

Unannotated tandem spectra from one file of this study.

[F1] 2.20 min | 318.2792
318.2792	999
